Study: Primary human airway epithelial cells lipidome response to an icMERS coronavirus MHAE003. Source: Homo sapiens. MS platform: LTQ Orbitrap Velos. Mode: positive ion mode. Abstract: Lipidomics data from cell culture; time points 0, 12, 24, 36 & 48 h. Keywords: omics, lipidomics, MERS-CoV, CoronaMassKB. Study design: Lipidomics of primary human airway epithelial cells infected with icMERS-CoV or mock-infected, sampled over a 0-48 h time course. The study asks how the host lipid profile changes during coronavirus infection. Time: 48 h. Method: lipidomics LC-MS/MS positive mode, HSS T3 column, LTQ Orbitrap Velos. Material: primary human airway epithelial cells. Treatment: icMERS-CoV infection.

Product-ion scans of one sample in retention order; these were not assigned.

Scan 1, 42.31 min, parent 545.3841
Peak m/z	486.5311	487.5177	488.5280	489.7598	500.6004	501.6548	510.6196	527.7159	528.6624	529.5676
Abund	84	999	99	341	77	185	54	363	519	513

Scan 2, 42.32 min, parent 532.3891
Peak m/z	375.2076	431.2704	487.3325
Abund	632	999	508

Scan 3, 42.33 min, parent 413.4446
Peak m/z	337.3759	340.7722	354.4232	359.4000	366.7334	368.8055	371.4005	378.7906	395.8525	398.6713
Abund	489	300	999	324	271	488	352	912	744	480

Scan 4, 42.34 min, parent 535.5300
Peak m/z	281.1469	475.6784	477.5580	479.4225	489.5379	490.5411	503.2580	517.6592	519.2467	520.6835
Abund	225	120	127	705	85	440	356	579	999	83

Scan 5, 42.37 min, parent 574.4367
Peak m/z	311.3655	419.4773	461.6753	462.6737	487.5828	518.5494	530.6456	537.7518	555.7103	556.8082
Abund	118	227	482	132	999	107	111	135	247	360

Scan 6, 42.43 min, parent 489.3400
Peak m/z	123.1167	320.1466	321.1499	375.2064	376.2110	377.2139	432.2740	433.2761
Abund	46	84	46	100	590	999	157	554

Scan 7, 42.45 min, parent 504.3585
Peak m/z	199.2280	392.4804	448.5342	459.5391	469.5758	475.7053	485.6748	487.5405	488.4418
Abund	68	103	999	75	52	46	158	631	46

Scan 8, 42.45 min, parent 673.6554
Peak m/z	184.0729	215.1060	348.3228	561.2748	617.3322
Abund	999	54	836	68	91

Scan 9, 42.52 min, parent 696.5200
Peak m/z	210.2270	210.9810	333.3583	364.3659	636.5103	658.9900	678.7627
Abund	999	51	67	300	43	42	142

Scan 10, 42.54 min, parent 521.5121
Peak m/z	463.5111	491.7112	503.5788	504.5208
Abund	179	72	999	137

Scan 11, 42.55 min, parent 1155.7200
Peak m/z	319.3818	821.9702	1035.8691	1036.9553	1050.7214	1069.1060	1096.0233	1124.6150	1126.1581	1137.8618
Abund	385	594	585	874	453	999	911	909	547	565

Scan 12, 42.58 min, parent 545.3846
Peak m/z	433.3019	487.6582	488.5477	489.5065	491.1200	500.0089	510.0408	526.8236	527.6812	528.5499
Abund	234	139	90	999	85	88	76	250	562	126

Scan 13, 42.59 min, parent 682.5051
Peak m/z	113.1070	124.1117	252.2679	264.2679	282.2785
Abund	46	78	115	999	103

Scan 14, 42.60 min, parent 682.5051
Peak m/z	195.1183	196.2234	196.9462	490.7035	502.6893	504.7669	520.7117	664.7479
Abund	44	398	57	44	999	164	296	73

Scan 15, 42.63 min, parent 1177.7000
Peak m/z	884.6075	885.6092	886.6117	1133.7166	1177.7063
Abund	145	443	999	93	69

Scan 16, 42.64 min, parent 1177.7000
Peak m/z	884.9390	885.9523	886.9291	1160.1136
Abund	156	419	999	58

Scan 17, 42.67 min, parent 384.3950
Peak m/z	90.0235	171.1829	175.1905	198.8446	240.2386	309.7049	328.3820	337.4022	346.8678	354.6978
Abund	277	344	665	293	396	361	946	999	329	302

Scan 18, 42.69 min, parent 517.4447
Peak m/z	405.4732	461.3964	499.6566	502.6125
Abund	999	54	103	134

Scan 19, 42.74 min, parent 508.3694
Peak m/z	140.1066	314.3409	490.4671
Abund	79	999	67

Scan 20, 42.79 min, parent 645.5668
Peak m/z	533.6952	558.6627	587.6940	589.6223	609.8591	627.7087	628.7014
Abund	71	999	160	79	63	271	226

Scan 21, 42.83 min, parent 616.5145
Peak m/z	141.1253	476.5015	503.7543	504.7551	558.7006	559.8863	560.6353	597.7872	598.7315	599.5836
Abund	365	613	496	208	999	371	211	311	943	367

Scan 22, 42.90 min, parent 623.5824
Peak m/z	286.3265	511.5120	547.7259	565.6676	567.5520	578.5790	605.7269	606.7455
Abund	999	58	321	41	410	63	240	101

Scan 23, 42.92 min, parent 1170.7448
Peak m/z	308.9191	555.9006	879.0018	1014.2937	1050.8312	1077.9564	1110.9883	1125.2306	1127.0560	1154.1415
Abund	610	674	546	543	670	548	493	874	999	952

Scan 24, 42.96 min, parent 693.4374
Peak m/z	184.0730	401.1865	457.2489	525.2380	579.3216	581.3011	635.3845	637.3633	665.4307	693.4311
Abund	999	63	150	91	112	77	108	42	233	51

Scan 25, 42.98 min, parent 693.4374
Peak m/z	184.1765	581.3903	635.5884	636.7962	637.6294	647.8024	657.6543	665.6817	674.9493	675.6755
Abund	290	144	999	78	564	40	52	310	89	454

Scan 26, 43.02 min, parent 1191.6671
Peak m/z	170.9960	261.0274	279.0381	321.0485	380.2461	542.2985	900.5786	1191.6686
Abund	68	999	340	148	145	656	499	58

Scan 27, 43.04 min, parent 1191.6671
Peak m/z	542.4513	780.7740	882.8590	900.8485	1173.9447
Abund	271	102	45	999	147

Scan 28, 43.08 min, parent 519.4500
Peak m/z	363.4909	364.4971	365.4895	405.5270	406.5153	407.5127	446.5850	447.6003	503.6457	504.6290
Abund	129	297	95	252	999	438	101	45	322	118

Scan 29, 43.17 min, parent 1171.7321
Peak m/z	410.6819	687.9658	818.1615	880.9424	943.9430	981.0995	1011.2257	1053.1274	1061.3153	1085.8687
Abund	506	436	537	449	436	433	999	487	954	948

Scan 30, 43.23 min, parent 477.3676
Peak m/z	221.1256	307.3686	331.6915	386.6728	417.6758	421.4817	442.6657	445.6510	447.7574	460.5150
Abund	91	86	114	147	160	999	97	188	115	458

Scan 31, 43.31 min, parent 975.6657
Peak m/z	835.8667	846.9169	855.8845	862.9180	890.7875	912.8344	939.0806	939.8741	957.8109	958.7432
Abund	182	299	256	277	528	253	183	179	999	656

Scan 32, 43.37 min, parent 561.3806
Peak m/z	448.5164	489.7724	501.5439	505.5915	517.6276	518.7184	525.6516	542.7344	543.6633	544.6020
Abund	153	81	110	157	90	82	120	403	999	182

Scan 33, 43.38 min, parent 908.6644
Peak m/z	255.3058	255.9393	487.4846	515.6605	891.7867
Abund	999	87	42	43	256

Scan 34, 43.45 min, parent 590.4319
Peak m/z	503.5817	530.7194	531.7208	532.7300	533.9322	534.5983	547.5216	571.8628	572.7343	573.6843
Abund	205	89	148	87	121	89	81	238	649	999

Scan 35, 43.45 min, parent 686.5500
Peak m/z	517.3962	574.4302	629.5208	686.5551
Abund	102	69	999	796

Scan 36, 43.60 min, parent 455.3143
Peak m/z	140.1848	217.2161	245.2243	287.2724	398.4375	399.4818	413.4517	422.6592	423.5102	438.5334
Abund	508	374	417	295	457	604	999	540	331	544

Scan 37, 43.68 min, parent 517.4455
Peak m/z	251.3016	362.6725	406.1275	407.2747	430.7975	474.6696	499.6747	500.7094	501.7720	503.5996
Abund	253	40	999	80	47	74	122	48	40	51

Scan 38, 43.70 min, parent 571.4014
Peak m/z	123.1166	124.1197	267.2675	312.2968	313.2992	368.3517	369.3547	370.3579	371.3637	396.3783
Abund	341	165	44	70	70	305	789	999	93	51

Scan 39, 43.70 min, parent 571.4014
Peak m/z	370.4515	371.4338	513.5901	514.5604	515.5145	552.7356	553.6332	554.6555
Abund	999	180	61	56	78	189	402	51

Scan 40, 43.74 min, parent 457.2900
Peak m/z	345.1608	401.2231	457.2852
Abund	41	349	999

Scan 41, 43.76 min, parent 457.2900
Peak m/z	401.3392	402.0528	439.5367
Abund	999	69	56

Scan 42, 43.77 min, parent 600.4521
Peak m/z	502.6925	512.9194	513.5746	515.6651	543.6367	544.5984	557.6524	581.8673	582.7393	583.6664
Abund	208	149	727	149	412	271	173	467	999	385

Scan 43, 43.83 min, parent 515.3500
Peak m/z	458.2894	459.2923	515.3555
Abund	258	999	591

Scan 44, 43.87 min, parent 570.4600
Peak m/z	123.1166	124.1199	311.2942	312.2969	329.3236	368.3514	369.3547	370.3578	395.3698	570.4620
Abund	352	149	44	67	54	452	999	303	47	475

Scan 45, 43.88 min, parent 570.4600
Peak m/z	284.3026	285.3271	450.6706	513.6254	514.6579	551.6556	552.7547	553.6720
Abund	628	678	977	439	343	472	999	366

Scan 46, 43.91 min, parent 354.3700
Peak m/z	103.1118	111.1397	175.1512	282.3353	309.3801	321.3894	337.3326
Abund	999	48	635	146	293	59	368

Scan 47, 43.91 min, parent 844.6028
Peak m/z	184.0728	199.1688	227.1996	228.2028	255.2321	264.2674	283.0183	284.0208	482.2352	562.4908
Abund	999	201	494	166	84	122	868	111	99	116

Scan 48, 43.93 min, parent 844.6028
Peak m/z	184.1959	227.2791	283.1185	659.8340	690.7649	730.8441	759.8141	808.8647	810.7982	826.8564
Abund	60	53	71	999	51	142	75	67	175	739

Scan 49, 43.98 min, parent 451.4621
Peak m/z	123.1662	140.9421	155.1613	349.3502	376.6627	393.6671	395.4773	407.7158	419.7018	434.6556
Abund	498	93	999	90	120	132	706	98	158	468

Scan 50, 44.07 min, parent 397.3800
Peak m/z	129.9053	169.1958	297.7519	353.3036	364.6705	365.4471	366.7159
Abund	502	500	778	514	581	999	578

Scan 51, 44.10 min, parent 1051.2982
Peak m/z	666.5232	746.8336	836.9845	940.0369	951.0127	966.6482	977.7841	1024.0920	1032.9523	1033.9136
Abund	508	901	590	999	700	872	565	654	574	665

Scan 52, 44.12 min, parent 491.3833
Peak m/z	123.0997	151.1762	403.1605	431.4843	433.5099	434.6879	435.5326	472.6752	474.5280	483.0444
Abund	249	165	248	999	601	247	608	636	567	160

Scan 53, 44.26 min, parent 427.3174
Peak m/z	143.0465	188.0834	189.0906	215.1058	216.1101	217.1219	408.4554	409.4585
Abund	41	70	250	107	82	999	521	215

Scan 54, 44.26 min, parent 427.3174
Peak m/z	143.0212	215.1821	217.1626	217.9859	259.2622	287.3597	301.3024	371.4489
Abund	96	41	999	62	44	62	51	104

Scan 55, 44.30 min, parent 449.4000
Peak m/z	125.1661	137.1279	165.1446	323.2952	329.3887	393.4445	414.2498	421.7012	430.8032	432.7041
Abund	62	83	153	80	555	999	40	56	193	133

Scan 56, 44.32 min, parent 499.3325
Peak m/z	387.3681	443.4045	481.5866
Abund	90	999	72

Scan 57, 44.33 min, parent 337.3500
Peak m/z	79.0701	111.1009	135.1487	137.1812	139.1821	151.1939	161.1910	165.1626	193.2263	277.2999
Abund	172	999	330	686	196	848	212	537	469	229

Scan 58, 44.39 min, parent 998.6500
Peak m/z	493.8007	724.0818	818.8848	837.0126	878.8983	913.7551	963.1300	963.9630	980.9718	981.8866
Abund	130	229	149	205	237	140	153	123	999	298

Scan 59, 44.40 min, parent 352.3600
Peak m/z	97.1249	125.1541	142.1467	149.1098	156.1826	170.2044	184.2241	212.2578	268.9927	336.0733
Abund	472	351	271	158	296	591	641	999	144	403

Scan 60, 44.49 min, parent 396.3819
Peak m/z	129.1552	192.2285	284.2192	339.2996	352.7359	366.7550	379.4476
Abund	417	53	70	92	41	44	999
